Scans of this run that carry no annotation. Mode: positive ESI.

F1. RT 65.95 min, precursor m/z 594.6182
239.2440(37)
267.2622(83)
267.8656(5)
272.2968(6)
295.3200(100)
300.3536(13)
309.3739(15)
310.3541(11)
323.3592(62)
328.3668(18)
576.7030(21)
577.6403(11)

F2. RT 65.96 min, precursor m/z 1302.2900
671.1068(16)
693.7086(14)
694.6472(14)
697.5581(25)
991.9227(16)
1009.0588(13)
1012.0461(30)
1014.0598(12)
1091.2524(15)
1099.9791(13)
1102.2396(23)
1110.2015(16)
1170.3114(12)
1200.0149(22)
1230.1696(18)
1239.5393(14)
1242.1915(26)
1258.3143(14)
1270.1110(14)
1284.3064(62)
1285.3370(24)
1302.2728(100)

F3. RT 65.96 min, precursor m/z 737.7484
95.0858(9)
123.1188(8)
125.9738(5)
149.0596(8)
150.8717(6)
184.0729(100)
185.0768(26)
186.0770(25)
217.1225(15)
266.9389(6)
284.1902(7)
360.2067(7)
378.8598(8)
410.8646(7)
625.4792(23)
666.1763(7)
681.5365(47)
702.4131(8)

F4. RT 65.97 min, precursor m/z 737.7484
184.0990(5)
487.5826(4)
591.7561(5)
606.8564(7)
613.7545(7)
620.6710(4)
625.7963(6)
632.8180(9)
650.8842(9)
675.0479(4)
677.6656(6)
679.8135(26)
681.6519(47)
682.5558(5)
691.7908(5)
701.8755(6)
702.7168(45)
703.8546(5)
709.8721(5)
719.1537(8)
719.8511(100)
720.7612(25)

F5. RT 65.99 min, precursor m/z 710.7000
123.1170(5)
232.0959(5)
598.4449(29)
652.6593(15)
653.4997(13)
654.5086(100)
692.6967(4)

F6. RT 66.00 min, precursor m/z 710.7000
634.8685(4)
647.8126(5)
652.7422(27)
653.6350(28)
654.6171(100)
655.6581(7)
675.7754(6)
691.9087(9)
692.8239(32)
693.7344(13)

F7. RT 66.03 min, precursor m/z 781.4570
340.0297(14)
389.4369(43)
407.4649(100)
764.2644(34)

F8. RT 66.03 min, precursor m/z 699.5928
269.2978(5)
357.3418(45)
375.3296(14)
429.3987(100)
681.6658(54)

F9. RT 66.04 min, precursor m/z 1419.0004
736.7600(19)
742.0612(21)
790.4391(19)
793.8274(36)
823.6569(34)
845.6852(33)
847.6508(58)
855.7332(20)
899.6597(20)
1011.0448(36)
1032.9414(21)
1256.0090(26)
1300.3810(21)
1318.1512(26)
1335.3964(19)
1360.2383(21)
1362.4983(28)
1383.8032(24)
1386.6637(22)
1388.0601(25)
1402.4480(100)
1403.7446(27)

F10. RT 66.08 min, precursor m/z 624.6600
267.3317(9)
268.3035(7)
323.3908(12)
324.3935(16)
605.8372(30)
606.8085(100)

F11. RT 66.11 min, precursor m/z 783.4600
184.0033(7)
340.0532(15)
341.1018(11)
342.0778(12)
389.4456(38)
391.4484(28)
407.4453(100)
408.4839(60)
409.4755(75)
723.5977(18)
724.6818(10)
764.5776(5)
765.7111(37)
766.5398(67)

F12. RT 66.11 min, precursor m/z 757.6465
95.0853(9)
97.1009(7)
109.1009(17)
112.9911(5)
123.1168(12)
137.1320(5)
146.9808(5)
184.0729(100)
185.0774(10)
260.8178(4)
265.9005(5)
299.0564(5)
561.8058(5)
568.9066(5)
657.8150(5)
739.7421(16)
757.6570(40)

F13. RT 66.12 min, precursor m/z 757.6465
184.0869(10)
281.0306(8)
503.2522(9)
505.5212(7)
616.8079(18)
626.9290(6)
630.7631(5)
640.7537(5)
644.7048(20)
645.6428(18)
672.8094(14)
697.6934(13)
698.6161(9)
699.7457(72)
701.7197(5)
721.8434(12)
725.9125(6)
739.0426(27)
739.8617(100)
740.8926(9)

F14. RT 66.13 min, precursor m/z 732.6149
102.9848(15)
120.9953(44)
124.9997(4)
184.0730(100)
193.0159(4)

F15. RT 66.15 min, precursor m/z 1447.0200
297.0366(11)
573.7885(12)
575.4637(14)
576.6310(15)
600.4081(28)
843.6779(14)
845.7170(16)
846.7694(14)
847.5847(11)
848.6796(27)
853.5978(30)
854.7631(15)
869.6451(19)
870.7491(24)
871.6010(48)
872.5737(100)
874.7526(20)
898.8210(13)
916.8068(11)
1248.5509(15)
1387.4739(29)
1429.5830(53)

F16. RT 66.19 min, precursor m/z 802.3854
184.0412(100)
184.9587(8)
661.7418(62)
783.8990(25)
784.8995(19)

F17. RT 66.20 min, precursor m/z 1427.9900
576.6872(72)
825.4359(100)
826.7064(47)
849.8485(50)
850.7218(85)
851.7327(63)
852.6298(73)
880.5966(53)
903.1281(35)
915.9254(34)
1088.0437(34)
1168.2170(34)
1192.0741(36)
1249.4114(50)
1304.3033(37)
1367.5398(45)
1368.3857(48)
1382.0886(43)
1384.3911(37)
1385.8278(42)
1396.3208(47)
1410.4281(93)

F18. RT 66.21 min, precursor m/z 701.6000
97.1010(8)
105.0004(100)
106.0038(13)
106.9961(46)
111.1166(4)

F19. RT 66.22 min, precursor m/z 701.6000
269.2927(7)
357.3460(31)
358.3291(45)
359.3399(34)
375.3015(12)
376.3552(13)
377.3574(11)
429.3853(46)
430.4044(96)
431.4055(84)
681.8289(5)
682.7383(69)
683.7407(100)
684.6953(4)

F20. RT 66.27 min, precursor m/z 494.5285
325.2904(8)
383.3962(7)
406.3037(8)
434.2516(11)
436.4937(8)
439.2570(100)
440.2437(6)
448.6551(8)
449.7085(7)
450.7315(7)
458.6907(8)
476.5334(79)

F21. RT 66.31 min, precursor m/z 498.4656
269.3032(1)
479.5384(1)
498.4657(100)

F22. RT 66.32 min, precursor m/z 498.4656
479.6725(100)

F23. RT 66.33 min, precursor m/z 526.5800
507.8376(100)
508.8264(4)

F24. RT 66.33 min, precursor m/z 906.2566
149.0448(52)
167.0553(15)
184.0731(19)
207.0319(4)
221.0840(59)
225.0426(48)
239.0946(39)
266.9987(5)
281.0509(34)
285.0093(35)
295.1029(4)
299.0615(56)
341.0175(47)
344.9762(10)
355.0697(100)
359.0283(91)
400.9843(13)
415.0363(19)
418.9950(10)
429.0884(31)
475.0033(5)

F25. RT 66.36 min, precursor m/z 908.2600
149.0447(84)
167.0552(24)
221.0839(87)
222.0843(19)
225.0426(63)
239.0944(54)
281.0508(38)
285.0092(41)
299.0614(68)
300.0618(25)
301.0585(22)
341.0174(51)
342.0182(21)
343.0161(24)
355.0694(100)
356.0700(51)
357.0671(63)
359.0281(93)
360.0287(44)
361.0255(50)
429.0883(27)
431.0866(26)

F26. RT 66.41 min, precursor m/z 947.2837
383.3904(9)
607.5848(11)
611.5640(9)
615.7800(12)
647.5007(9)
681.2323(9)
805.8168(11)
859.0314(13)
870.9093(17)
872.5146(9)
873.8621(10)
883.9093(9)
887.1130(34)
888.0205(14)
889.0322(32)
898.0305(13)
900.5416(9)
911.0157(35)
911.9703(48)
914.8145(18)
929.0220(100)
930.0475(88)

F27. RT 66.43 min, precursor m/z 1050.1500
524.5756(48)
525.5788(100)
526.5823(57)
527.5860(5)

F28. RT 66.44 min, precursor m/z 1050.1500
524.8662(51)
525.7448(100)
526.6314(41)

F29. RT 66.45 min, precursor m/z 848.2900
149.0445(74)
151.0412(12)
167.0550(23)
184.0729(79)
221.0837(100)
222.0842(26)
223.0804(23)
225.0423(92)
226.0426(20)
227.0382(21)
239.0943(66)
240.0948(16)
241.0908(16)
281.0503(25)
283.0480(11)
295.1021(27)
296.1034(11)
297.1003(10)
299.0613(43)
300.0612(17)
301.0583(17)
369.1214(10)

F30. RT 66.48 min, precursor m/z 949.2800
417.2321(7)
613.1699(9)
620.7592(9)
649.7427(9)
653.8601(9)
677.8007(7)
734.6250(7)
775.8097(8)
777.2003(8)
816.9178(12)
844.3800(7)
882.0573(8)
888.8820(18)
889.8973(21)
890.8691(24)
891.9341(13)
899.6539(12)
913.9508(36)
916.9156(9)
930.9969(63)
931.9641(100)
933.0563(10)

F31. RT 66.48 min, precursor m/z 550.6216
95.0854(4)
97.1011(4)
242.2475(8)
256.2635(5)
270.2787(4)
284.2945(100)
294.3149(12)
296.3308(11)
298.3101(8)
300.3257(21)
312.3257(5)
326.3412(5)
532.5886(8)

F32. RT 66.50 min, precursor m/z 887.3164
95.0859(6)
184.0731(100)
191.7735(5)
231.2883(5)
397.2983(5)
523.2712(5)
578.9331(5)
792.6143(6)
868.8549(7)

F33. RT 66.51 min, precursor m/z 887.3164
575.7306(6)
589.6615(7)
603.7170(7)
627.5680(8)
757.8760(5)
798.9031(7)
799.8734(8)
812.9153(6)
813.8947(6)
826.0692(5)
826.9917(27)
827.8779(30)
828.8475(23)
829.9064(8)
839.8677(6)
841.1189(9)
842.0947(6)
851.0253(10)
851.9247(12)
868.9607(100)
870.0298(82)
870.8593(12)

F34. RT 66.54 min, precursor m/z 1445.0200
703.5416(51)
716.8815(46)
816.9083(75)
831.8125(36)
849.5436(52)
853.4707(36)
867.7021(72)
871.4368(58)
879.0284(37)
879.7471(57)
895.6714(97)
896.7780(66)
921.9897(100)
1002.6295(41)
1031.8792(36)
1106.8088(39)
1260.4287(45)
1294.9410(63)
1355.2805(37)
1397.8430(46)
1414.2806(51)
1427.0681(94)

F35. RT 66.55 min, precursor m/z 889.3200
532.7852(13)
548.6346(6)
599.6578(8)
615.7380(9)
631.5984(8)
633.1187(9)
633.7922(7)
715.1006(6)
728.8599(6)
829.1448(17)
829.7858(34)
830.8492(25)
831.8594(36)
846.1428(8)
853.0621(11)
853.9763(16)
856.0906(8)
856.8948(7)
857.8085(7)
871.1011(100)
872.0724(53)
872.9961(16)

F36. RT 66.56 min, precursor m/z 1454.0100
576.5452(17)
577.5894(30)
602.5496(14)
603.6315(16)
604.7289(26)
847.7979(17)
849.8317(49)
850.7471(69)
851.6835(62)
852.6239(18)
853.7490(14)
861.6660(22)
865.7012(33)
876.6410(35)
877.7926(54)
878.6174(100)
879.6888(98)
880.6361(12)
881.7372(14)
1194.1903(13)
1435.4198(17)
1436.3687(32)

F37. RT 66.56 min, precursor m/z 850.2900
149.0444(33)
150.0440(6)
151.0413(9)
167.0545(6)
184.0729(100)
221.0838(28)
222.0840(13)
223.0801(17)
225.0421(31)
226.0421(13)
227.0383(17)
239.0943(20)
240.0940(8)
241.0911(12)
281.0513(6)
283.0486(6)
299.0617(8)
300.0610(6)
301.0578(12)

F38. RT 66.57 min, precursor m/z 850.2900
184.0524(39)
207.0232(30)
209.0107(27)
221.0575(72)
222.0301(50)
223.0499(60)
224.1100(16)
283.0599(19)
295.0998(57)
296.1252(45)
297.1162(79)
298.1780(24)
369.1404(58)
370.1084(59)
371.1277(95)
372.1467(35)
373.1075(32)
445.2539(14)
790.6543(22)
791.7743(18)
831.8822(22)
833.1692(100)

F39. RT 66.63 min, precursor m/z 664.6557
552.4390(12)
607.7050(18)
608.5197(100)
629.6773(12)
646.7811(38)
647.7180(10)

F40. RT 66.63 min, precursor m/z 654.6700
95.0854(7)
109.1011(8)
115.0755(6)
266.2834(14)
267.2872(20)
268.2888(7)
284.2944(28)
285.2976(38)
286.3000(15)
302.3042(6)
303.3067(9)
352.3919(6)
368.3872(11)
369.3918(19)
370.3947(8)
542.3842(17)
597.4403(9)
598.4448(83)
607.6576(10)
618.6450(10)
635.6903(17)
636.6550(100)

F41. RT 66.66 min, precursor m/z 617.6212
253.3001(11)
267.3010(10)
281.3230(11)
295.3360(10)
309.3574(12)
323.3692(12)
337.4100(11)
351.4110(12)
365.4457(13)
379.4352(11)
393.4511(13)
421.5068(9)
435.5259(9)
449.5261(12)
477.5806(9)
491.6010(10)
519.6705(9)
533.6414(9)
547.6825(8)
561.6902(9)
581.7293(11)
599.7410(100)

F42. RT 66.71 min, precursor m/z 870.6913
184.0128(100)
685.7258(9)
729.7349(4)
811.0111(6)
811.7965(9)
812.9279(7)
827.7734(5)
851.9287(11)
852.9183(34)

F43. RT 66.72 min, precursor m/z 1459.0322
822.6581(17)
829.7341(21)
835.7512(19)
852.6874(25)
857.8809(31)
869.6311(25)
870.7845(21)
879.1482(18)
880.9343(18)
883.1659(29)
897.6575(32)
898.8160(22)
1053.1742(18)
1133.0005(27)
1188.5098(33)
1209.2003(19)
1363.5140(23)
1383.6699(20)
1385.3323(38)
1427.5403(28)
1440.3737(49)
1441.3993(100)

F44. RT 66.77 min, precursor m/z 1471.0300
601.6812(18)
818.7996(21)
843.9980(20)
865.6660(28)
867.7402(41)
868.8004(31)
869.8479(18)
870.7726(25)
871.7258(22)
875.5518(47)
876.7214(24)
880.4252(19)
895.6082(49)
896.7263(24)
897.7258(100)
926.1111(18)
1382.7107(18)
1435.7026(21)
1438.4889(19)
1439.6165(28)
1452.6246(28)
1453.4681(54)

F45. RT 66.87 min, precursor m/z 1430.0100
577.6493(52)
579.6567(20)
792.8971(24)
795.7139(17)
809.8214(27)
825.4159(51)
850.9783(23)
851.8077(22)
852.7104(20)
853.5820(59)
854.6558(30)
869.9320(20)
1092.0287(19)
1272.5833(17)
1280.2797(23)
1292.4163(21)
1312.4340(25)
1370.5024(28)
1393.3982(25)
1394.5817(39)
1411.6276(100)
1412.4116(72)

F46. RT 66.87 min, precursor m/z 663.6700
439.2028(16)
495.2646(100)
551.3273(57)
607.3899(14)

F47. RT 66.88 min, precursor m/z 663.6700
551.4415(15)
607.4774(100)
608.1363(5)
645.8201(7)

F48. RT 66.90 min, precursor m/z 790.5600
184.0472(42)
185.0247(8)
605.6841(100)
649.6686(6)
771.8511(5)
772.9180(9)

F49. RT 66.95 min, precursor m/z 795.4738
95.0854(5)
97.1011(4)
109.1012(5)
184.0730(100)
185.0767(9)
252.2679(4)
264.2684(43)
265.2719(18)
340.0055(5)

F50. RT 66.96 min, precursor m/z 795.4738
184.0926(12)
264.2906(47)
265.2980(17)
340.0289(13)
403.4536(40)
421.4842(100)
614.0247(4)
614.7488(70)
615.7256(60)
616.7372(13)
617.8197(12)
632.8236(24)
633.7310(20)
654.6565(18)
735.5934(7)
736.6954(9)
738.7296(6)
739.6903(21)
776.9276(15)
777.8954(37)
778.5928(29)

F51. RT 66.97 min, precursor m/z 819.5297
184.0689(25)
185.0379(4)
322.0165(16)
463.5311(100)
634.7653(8)
801.1051(15)
801.9808(21)
802.6858(15)

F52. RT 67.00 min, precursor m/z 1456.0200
576.6337(19)
603.5533(22)
604.8243(33)
605.8289(25)
829.7260(23)
850.7728(24)
851.7782(74)
852.7247(61)
853.7866(56)
865.7682(43)
867.7064(25)
875.8319(20)
877.8976(26)
878.6802(47)
879.6895(100)
880.7002(40)
881.7457(40)
1300.9304(26)
1397.3610(24)
1437.6711(60)
1438.5785(30)
1439.6287(23)

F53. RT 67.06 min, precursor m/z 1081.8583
471.5214(7)
473.4414(26)
479.4498(9)
505.4775(8)
557.5641(7)
604.7130(7)
605.6639(9)
606.7108(16)
669.5220(7)
781.4213(32)
813.7339(9)
893.8688(9)
927.8014(7)
1008.0514(9)
1021.4695(9)
1022.1409(15)
1024.0688(15)
1046.3367(9)
1048.0746(7)
1050.1107(39)
1063.0831(36)
1064.2445(100)

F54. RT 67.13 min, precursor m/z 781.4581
340.0303(15)
389.4507(47)
392.3502(8)
393.3357(4)
407.4363(100)
640.7833(5)
721.5042(6)
746.7894(6)
762.9076(11)
764.2542(49)

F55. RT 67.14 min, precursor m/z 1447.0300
811.7706(30)
820.7321(34)
822.8525(28)
836.8092(33)
838.8335(38)
842.8734(31)
844.9479(36)
846.6589(34)
871.7607(100)
872.6956(61)
873.6748(73)
922.9387(30)
957.5161(24)
1216.3241(30)
1346.5508(27)
1373.3113(28)
1386.4421(54)
1387.4197(46)
1401.4595(44)
1402.5804(34)
1428.9891(88)
1429.6372(65)

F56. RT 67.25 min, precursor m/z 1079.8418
97.1013(27)
134.1081(18)
184.0724(100)
295.0070(31)
313.0217(24)
318.3134(39)
332.3299(44)
346.3447(33)
445.3195(22)
473.3498(82)
474.3494(24)
524.5757(24)
526.5797(63)
527.5872(22)
553.6097(36)
554.1009(18)
554.6120(40)
555.6100(32)
595.4711(18)
767.8965(18)
921.9153(19)
1061.9734(20)

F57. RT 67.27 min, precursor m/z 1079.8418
473.4921(26)
474.4935(17)
487.5654(13)
505.6179(17)
519.5431(12)
524.7864(16)
525.7386(48)
526.8033(42)
527.7530(29)
552.7814(13)
553.8495(63)
554.9208(67)
555.8330(19)
667.4717(41)
779.6987(38)
1007.9789(13)
1020.1313(12)
1022.1514(13)
1044.2024(12)
1048.1989(100)
1061.3827(36)
1062.2756(62)

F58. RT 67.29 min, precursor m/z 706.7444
184.0927(56)
422.5181(5)
565.7032(8)
580.6173(11)
590.7886(4)
646.7694(10)
648.7872(13)
660.8019(6)
670.9196(8)
671.7794(5)
687.7799(9)
688.8438(100)
689.7605(44)

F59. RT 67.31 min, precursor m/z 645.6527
365.3727(7)
379.3987(8)
393.4224(7)
407.4086(9)
421.4512(10)
435.5049(11)
449.4901(10)
463.4873(12)
477.5390(12)
491.4941(11)
505.6556(11)
519.5994(10)
533.6161(8)
543.6371(6)
547.6129(8)
561.5883(11)
575.7056(6)
587.5371(10)
589.6468(7)
609.7203(12)
626.9478(7)
627.7474(100)

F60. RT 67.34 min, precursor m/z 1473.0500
794.5946(28)
853.5676(42)
855.9163(40)
869.5336(46)
870.5424(86)
871.6158(100)
872.7045(40)
874.7964(70)
875.7133(30)
877.6984(33)
878.6060(84)
879.5765(50)
880.8619(35)
898.6846(59)
899.6663(92)
1165.2377(29)
1217.0220(53)
1311.1648(28)
1356.5208(51)
1437.3510(28)
1454.8230(83)
1455.6217(66)

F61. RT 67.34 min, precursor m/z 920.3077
149.0447(27)
167.0552(8)
184.0731(100)
221.0839(44)
225.0426(39)
239.0945(29)
281.0509(15)
295.1027(13)
299.0615(23)
355.0694(7)
369.1217(5)

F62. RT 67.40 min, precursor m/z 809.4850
340.1247(14)
417.5047(44)
435.4948(100)
792.0070(11)
792.6586(16)

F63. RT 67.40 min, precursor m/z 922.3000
149.0446(54)
150.0437(8)
167.0549(13)
184.0730(100)
185.0766(10)
221.0838(79)
222.0844(18)
223.0807(14)
225.0424(71)
226.0427(13)
227.0390(13)
239.0944(48)
240.0951(10)
241.0902(7)
281.0511(19)
295.1027(17)
296.1028(7)
299.0615(33)
300.0616(11)
301.0586(12)
355.0697(9)
524.5761(7)

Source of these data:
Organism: Homo sapiens
MS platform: LTQ Orbitrap Velos
Treatment: icMERS-CoV infection
Method: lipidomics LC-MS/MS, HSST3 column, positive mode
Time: 24 h
Material: primary lung fibroblasts
Title: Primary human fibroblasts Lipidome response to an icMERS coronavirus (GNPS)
